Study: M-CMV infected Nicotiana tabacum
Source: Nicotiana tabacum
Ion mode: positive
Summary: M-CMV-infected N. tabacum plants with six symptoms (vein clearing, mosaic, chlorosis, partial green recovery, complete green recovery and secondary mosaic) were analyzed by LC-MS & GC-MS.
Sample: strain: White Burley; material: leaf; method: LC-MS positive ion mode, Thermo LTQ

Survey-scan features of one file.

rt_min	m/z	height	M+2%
2.46	572.4	1.4e4	-
2.46	189.0	3.0e4	-
2.47	182.1	6.2e4	-
2.47	372.0	1.6e4	-
2.48	389.5	3.1e4	-
2.48	322.8	1.8e4	-
2.48	583.7	1.7e4	-
2.48	430.1	1.6e4	-
2.49	295.2	5.0e4	-
2.49	236.1	2.3e4	-
2.49	183.1	2.1e4	-
2.49	568.5	1.9e4	24
2.49	564.5	1.8e4	-
2.49	685.2	1.3e4	-
2.49	90.2	4.0e4	-
2.49	234.1	4.0e4	-
2.49	85.1	3.1e4	-
2.49	308.1	2.7e4	-
2.49	272.2	1.8e4	-
2.49	86.2	1.5e4	-
2.49	137.1	1.4e4	-
2.49	345.1	1.3e4	-
2.50	416.4	1.8e4	-
2.50	330.3	1.8e4	-
2.50	350.3	1.4e4	-
2.51	604.8	2.8e4	-
2.52	604.1	5.1e4	9
2.52	496.5	5.1e4	-
2.52	497.5	3.3e4	-
2.52	403.3	3.2e4	-
2.52	405.4	1.5e4	-
2.52	392.1	3.8e4	-
2.52	387.1	2.6e4	-
2.52	227.1	2.5e4	-
2.53	300.2	6.2e4	-
2.53	285.2	1.5e4	-
2.54	309.2	1.7e4	-
2.54	600.6	1.4e4	-
2.55	292.4	2.4e4	-
2.55	413.2	2.1e4	-
2.55	303.5	2.1e4	-
2.55	218.1	2.7e4	-
2.55	211.1	1.7e4	-
2.55	426.4	1.4e4	-
2.56	295.9	4.4e4	-
2.56	359.3	2.5e4	-
2.56	426.0	2.0e4	-
2.56	235.2	1.9e4	-
2.56	668.0	1.6e4	-
2.57	232.1	2.7e4	-
2.57	230.1	2.1e4	-
2.57	578.3	1.4e4	-
2.58	433.3	2.7e4	-
2.58	637.7	2.0e4	-
2.59	258.3	1.7e4	-
2.59	231.2	1.5e4	-
2.59	263.2	1.4e4	-
2.60	295.3	3.1e4	-
2.60	540.3	1.4e4	-
2.61	124.0	5.7e4	-
2.61	252.1	3.9e4	-
2.61	220.1	3.3e4	-
2.61	251.2	2.0e4	-
2.61	484.0	2.0e4	-
2.61	160.1	1.7e4	-
2.61	257.2	1.5e4	-
2.62	179.1	4.0e4	-
2.62	213.1	3.3e4	-
2.62	215.0	3.2e4	-
2.62	393.1	2.0e4	-
2.62	237.1	1.9e4	-
2.62	216.1	1.9e4	-
2.62	228.2	1.8e4	-
2.62	229.1	1.8e4	-
2.62	384.1	1.4e4	-
2.62	415.2	1.3e4	-
2.62	225.2	2.8e4	-
2.62	240.2	1.7e4	-
2.62	461.5	1.4e4	-
2.63	291.2	4.1e4	-
2.63	221.2	3.9e4	-
2.63	577.8	2.1e4	-
2.63	469.9	2.0e4	-
2.63	545.1	1.9e4	-
2.63	248.1	1.6e4	-
2.64	284.1	5.1e4	-
2.64	300.1	4.3e4	-
2.64	306.4	3.6e4	-
2.64	265.2	2.7e4	-
2.64	545.4	1.4e4	-
2.64	357.5	1.4e4	-
2.64	307.4	1.3e4	-
2.64	190.2	7.0e4	-
2.64	324.2	5.3e4	-
2.64	353.9	5.0e4	-
2.64	557.4	4.0e4	-
2.64	336.1	3.9e4	-
2.64	365.2	3.0e4	-
2.64	428.2	3.0e4	-
2.64	468.9	2.9e4	-
